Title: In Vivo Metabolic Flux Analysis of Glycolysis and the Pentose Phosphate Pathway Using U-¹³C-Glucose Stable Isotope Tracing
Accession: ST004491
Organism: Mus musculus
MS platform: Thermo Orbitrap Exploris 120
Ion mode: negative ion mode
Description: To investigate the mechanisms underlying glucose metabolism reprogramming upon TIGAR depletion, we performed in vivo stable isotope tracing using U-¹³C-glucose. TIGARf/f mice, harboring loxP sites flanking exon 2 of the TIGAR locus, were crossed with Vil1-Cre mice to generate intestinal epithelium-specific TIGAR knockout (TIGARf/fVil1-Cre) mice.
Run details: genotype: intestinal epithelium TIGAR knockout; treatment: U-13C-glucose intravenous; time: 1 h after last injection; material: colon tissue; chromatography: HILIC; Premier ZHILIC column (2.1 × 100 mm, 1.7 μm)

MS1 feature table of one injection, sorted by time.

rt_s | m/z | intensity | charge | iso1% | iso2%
238 | 141.022 | 7.2e5 | - | - | -
238 | 944.007 | 5.2e5 | - | - | -
238 | 1026.010 | 4.1e5 | - | - | -
238 | 252.066 | 4.0e5 | - | - | -
238 | 263.012 | 2.2e5 | - | - | -
238 | 862.505 | 2.8e5 | - | - | -
238 | 126.003 | 2.2e5 | - | - | -
238 | 903.005 | 1.7e6 | - | - | -
238 | 403.000 | 6.6e5 | - | - | -
238 | 1043.008 | 3.1e5 | - | - | -
238 | 260.095 | 2.8e5 | - | - | -
238 | 378.104 | 5.8e5 | - | - | -
238 | 822.006 | 5.1e5 | - | - | -
238 | 977.021 | 4.1e5 | - | - | -
238 | 891.025 | 2.7e5 | - | - | -
238 | 857.081 | 2.2e5 | - | - | -
239 | 731.012 | 1.8e6 | - | - | -
239 | 1008.969 | 3.2e5 | - | - | -
239 | 914.986 | 2.5e5 | - | - | -
239 | 791.982 | 3.8e5 | - | - | -
239 | 320.997 | 3.4e5 | - | - | -
239 | 832.984 | 2.5e5 | - | - | -
239 | 780.001 | 2.3e5 | - | - | -
239 | 873.985 | 2.2e5 | 2 | 78 | -
239 | 786.087 | 2.1e5 | - | - | -
240 | 112.052 | 1.4e6 | - | - | -
240 | 181.029 | 1.3e6 | - | - | -
240 | 201.026 | 5.6e5 | - | - | -
240 | 926.966 | 2.5e5 | - | - | -
240 | 225.995 | 2.6e5 | - | - | -
240 | 636.010 | 2.4e5 | - | - | -
240 | 307.997 | 2.4e5 | - | - | -
240 | 390.001 | 2.7e5 | - | - | -
240 | 918.979 | 2.7e5 | - | - | -
240 | 708.046 | 2.3e5 | - | - | -
240 | 626.043 | 2.1e5 | - | - | -
240 | 143.991 | 7.5e5 | - | - | -
240 | 754.973 | 3.2e5 | 1 | 23 | -
240 | 672.970 | 2.8e5 | - | - | -
241 | 836.976 | 3.2e5 | - | - | -
241 | 844.964 | 2.2e5 | - | - | -
241 | 600.031 | 6.4e5 | 1 | 21 | -
241 | 682.034 | 5.7e5 | 1 | 18 | -
241 | 764.037 | 4.4e5 | 1 | 21 | -
241 | 203.029 | 1.3e6 | 1 | 5 | -
241 | 436.025 | 8.6e5 | 1 | 13 | 6
241 | 119.017 | 8.2e5 | - | - | -
241 | 235.974 | 3.5e5 | - | - | -
241 | 547.257 | 2.0e5 | - | - | -
241 | 354.022 | 9.3e5 | 1 | 10 | 7
241 | 518.028 | 6.5e5 | 1 | 20 | -
241 | 272.019 | 4.3e5 | 1 | 9 | -
241 | 208.119 | 2.9e5 | - | - | -
242 | 221.031 | 1.6e6 | 1 | 8 | -
242 | 192.990 | 1.0e6 | - | - | -
242 | 145.966 | 3.0e5 | - | - | -
242 | 787.998 | 2.6e5 | - | - | -
242 | 403.020 | 2.3e5 | - | - | -
242 | 485.023 | 2.3e5 | - | - | -
242 | 119.017 | 7.8e5 | - | - | -
242 | 546.253 | 6.6e5 | - | - | -
242 | 705.995 | 2.8e5 | - | - | -
242 | 205.003 | 2.5e5 | - | - | -
242 | 178.984 | 2.2e5 | - | - | -
242 | 85.004 | 8.5e5 | - | - | -
242 | 194.964 | 3.7e5 | - | - | -
242 | 148.940 | 2.9e5 | - | - | -
242 | 134.047 | 2.6e5 | - | - | -
242 | 255.009 | 2.1e5 | - | - | -
242 | 450.129 | 4.7e5 | 1 | 18 | -
242 | 154.948 | 4.0e5 | - | - | -
242 | 196.994 | 3.1e5 | - | - | -
242 | 366.072 | 2.8e5 | - | - | -
242 | 434.098 | 2.6e5 | - | - | -
243 | 348.097 | 5.8e5 | 1 | 10 | -
243 | 149.046 | 5.0e5 | - | - | -
243 | 239.077 | 1.0e6 | 1 | 9 | -
243 | 129.019 | 5.6e5 | - | - | -
243 | 119.976 | 5.2e5 | - | - | -
243 | 142.999 | 4.2e5 | - | - | -
243 | 282.029 | 2.8e5 | - | - | -
243 | 174.041 | 4.2e5 | - | - | -
244 | 158.939 | 2.6e5 | - | - | -
244 | 175.025 | 2.3e5 | - | - | -
245 | 146.966 | 1.1e6 | - | - | -
245 | 154.947 | 7.8e5 | - | - | -
245 | 590.967 | 2.0e5 | - | - | -
245 | 241.093 | 2.8e5 | - | - | -
246 | 158.939 | 3.8e5 | - | - | -
246 | 378.104 | 3.7e5 | 1 | 16 | -
246 | 191.020 | 3.5e5 | - | - | -
247 | 85.004 | 5.7e5 | - | - | -
247 | 220.007 | 5.0e5 | - | - | -
247 | 142.020 | 4.1e5 | - | - | -
247 | 173.009 | 9.3e5 | - | - | -
247 | 236.953 | 2.4e5 | - | - | -
247 | 172.958 | 6.5e5 | - | - | -
247 | 232.925 | 4.5e5 | - | - | -
248 | 154.947 | 1.0e6 | - | - | -
248 | 112.986 | 2.1e5 | - | - | -
248 | 116.929 | 2.1e6 | - | - | -
248 | 175.025 | 6.1e5 | - | - | -
248 | 116.972 | 3.3e5 | - | - | -
248 | 117.929 | 2.4e5 | - | - | -
248 | 143.991 | 3.7e5 | - | - | -
248 | 272.883 | 2.4e5 | - | - | -
249 | 116.929 | 2.0e6 | - | - | -
249 | 89.024 | 1.1e6 | - | - | -
249 | 154.947 | 1.0e6 | - | - | -
249 | 124.007 | 7.7e5 | - | - | -
249 | 194.906 | 1.2e6 | - | - | -
249 | 116.047 | 3.7e5 | - | - | -
249 | 198.050 | 4.1e5 | 1 | 7 | -
250 | 85.004 | 4.2e5 | - | - | -
250 | 116.972 | 3.4e5 | - | - | -
250 | 143.991 | 3.3e5 | - | - | -
250 | 290.945 | 4.4e5 | - | - | -
250 | 115.004 | 4.8e5 | - | - | -
251 | 175.025 | 2.0e6 | - | - | -
251 | 191.020 | 3.8e5 | 1 | 13 | -
251 | 173.009 | 1.1e6 | - | - | -
251 | 124.007 | 8.2e5 | - | - | -
251 | 172.958 | 5.7e5 | - | - | -
251 | 259.013 | 1.7e6 | 1 | 7 | 2
251 | 129.019 | 6.0e5 | - | - | -
251 | 191.020 | 5.6e5 | 1 | 9 | -
251 | 165.040 | 5.3e5 | - | - | -
252 | 71.014 | 4.5e5 | - | - | -
252 | 234.976 | 2.3e5 | - | - | -
252 | 89.024 | 1.4e6 | - | - | -
252 | 75.009 | 1.2e6 | 1 | 3 | -
252 | 156.991 | 2.1e5 | - | - | -
252 | 101.024 | 3.0e5 | - | - | -
253 | 327.103 | 3.1e5 | 1 | 10 | -
253 | 117.019 | 2.4e5 | - | - | -
253 | 324.093 | 3.8e5 | - | - | -
253 | 144.103 | 2.0e5 | - | - | -
253 | 118.051 | 1.8e6 | - | - | -
253 | 209.030 | 3.9e5 | - | - | -
253 | 87.009 | 3.6e5 | - | - | -
253 | 147.030 | 3.6e5 | - | - | -
253 | 209.155 | 3.1e5 | 1 | 18 | -
253 | 173.009 | 1.3e6 | - | - | -
253 | 165.040 | 6.2e5 | 1 | 10 | -
253 | 85.004 | 3.3e5 | - | - | -
254 | 71.014 | 6.7e5 | - | - | -
254 | 179.056 | 6.2e5 | - | - | -
254 | 228.064 | 5.4e5 | 1 | 8 | -
254 | 181.048 | 2.5e5 | - | - | -
254 | 115.004 | 2.0e6 | - | - | -
255 | 87.009 | 6.8e5 | - | - | -
255 | 74.025 | 2.0e6 | - | - | -
255 | 195.051 | 2.8e5 | - | - | -
255 | 275.041 | 2.4e5 | 1 | 13 | -
256 | 71.014 | 1.8e6 | - | - | -
256 | 173.009 | 1.6e6 | 1 | 8 | -
256 | 89.024 | 1.2e6 | - | - | -
256 | 161.046 | 3.1e5 | - | - | -
256 | 156.028 | 7.4e5 | - | - | -
256 | 177.029 | 6.8e5 | - | - | -
256 | 239.077 | 5.4e5 | 1 | 10 | -
256 | 215.033 | 4.8e5 | 1 | 24 | 41
256 | 146.065 | 3.3e5 | - | - | -
256 | 168.078 | 2.8e5 | - | - | -
256 | 254.015 | 2.6e5 | - | - | -
256 | 208.986 | 4.7e5 | - | - | -
256 | 73.029 | 4.2e5 | - | - | -
256 | 147.068 | 2.8e5 | - | - | -
256 | 187.098 | 2.2e5 | - | - | -
256 | 320.034 | 2.0e5 | - | - | -
257 | 112.052 | 1.1e6 | - | - | -
257 | 116.007 | 9.6e5 | - | - | -
257 | 226.996 | 9.5e5 | 1 | 7 | 34
257 | 99.009 | 8.1e5 | 1 | 4 | -
257 | 112.988 | 4.0e5 | - | - | -
257 | 361.013 | 2.9e5 | - | - | -
257 | 227.065 | 6.3e5 | 1 | 22 | -
257 | 230.039 | 3.3e5 | - | - | -
257 | 197.058 | 3.2e5 | - | - | -
257 | 345.087 | 2.9e5 | - | - | -
257 | 257.078 | 2.1e5 | - | - | -
257 | 195.051 | 1.9e6 | - | - | -
257 | 313.113 | 1.4e6 | - | - | -
257 | 85.029 | 1.2e6 | - | - | -
257 | 256.939 | 9.6e5 | - | - | -
257 | 315.120 | 3.2e5 | - | - | -
257 | 620.310 | 3.0e5 | 2 | 43 | -
257 | 260.002 | 2.2e5 | - | - | -
257 | 242.076 | 2.0e5 | - | - | -
258 | 274.950 | 1.2e6 | - | - | -
258 | 147.069 | 1.2e6 | - | - | -
258 | 541.090 | 6.1e5 | 1 | 32 | -
258 | 199.064 | 2.4e5 | - | - | -
258 | 343.076 | 1.1e6 | 1 | 27 | -
258 | 739.104 | 3.8e5 | - | - | -
258 | 329.087 | 2.8e5 | - | - | -
258 | 179.038 | 2.1e5 | - | - | -
258 | 109.041 | 6.1e5 | - | - | -
258 | 148.072 | 5.0e5 | - | - | -
258 | 157.014 | 3.4e5 | - | - | -
